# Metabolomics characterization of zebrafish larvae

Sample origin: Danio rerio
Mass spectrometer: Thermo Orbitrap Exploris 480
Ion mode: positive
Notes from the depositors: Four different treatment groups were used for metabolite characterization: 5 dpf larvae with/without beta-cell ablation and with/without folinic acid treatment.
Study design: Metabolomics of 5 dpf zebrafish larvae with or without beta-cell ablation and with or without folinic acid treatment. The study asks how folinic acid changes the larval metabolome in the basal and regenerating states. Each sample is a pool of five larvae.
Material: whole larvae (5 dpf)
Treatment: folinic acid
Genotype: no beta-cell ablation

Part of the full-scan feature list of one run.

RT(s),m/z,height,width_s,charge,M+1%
270,92.948,1.7e5,10,-,-
270,728.523,1.5e5,34,-,-
270,690.514,8.6e4,46,-,-
270,801.553,8.5e4,24,-,-
270,190.180,6.2e5,25,-,-
270,531.170,5.9e5,20,-,-
270,613.173,4.1e5,16,1,26
270,327.141,2.8e5,35,1,16
270,89.396,2.7e5,5,-,-
270,846.565,1.6e5,17,1,47
270,74.025,9.5e4,12,-,-
270,92.286,7.2e4,3,-,-
271,210.062,1.4e5,23,-,-
271,370.099,1.0e5,22,-,-
271,207.075,7.4e4,13,-,-
274,319.085,3.5e5,33,-,-
274,332.331,1.6e5,24,-,-
274,174.149,9.9e4,13,-,-
274,738.545,9.0e4,31,-,-
275,713.560,6.0e5,23,-,-
275,278.072,1.1e5,8,-,-
275,94.953,7.5e4,10,-,-
276,296.081,1.6e5,16,-,-
276,788.564,1.0e5,14,-,-
276,134.081,7.2e4,15,-,-
276,224.078,6.7e5,26,-,-
276,608.465,9.1e4,17,-,-
276,634.481,7.8e4,18,-,-
277,93.059,9.3e4,14,-,-
277,129.066,6.9e4,14,-,-
278,94.953,7.9e4,3,-,-
278,92.398,7.7e4,4,-,-
278,86.505,7.4e4,7,-,-
279,92.286,1.5e5,8,-,-
279,701.560,1.0e5,20,-,-
280,153.084,7.8e4,12,-,-
281,296.107,5.4e5,5,-,-
281,198.059,2.9e5,20,-,-
281,191.048,2.5e5,22,-,-
281,116.071,9.4e4,27,-,-
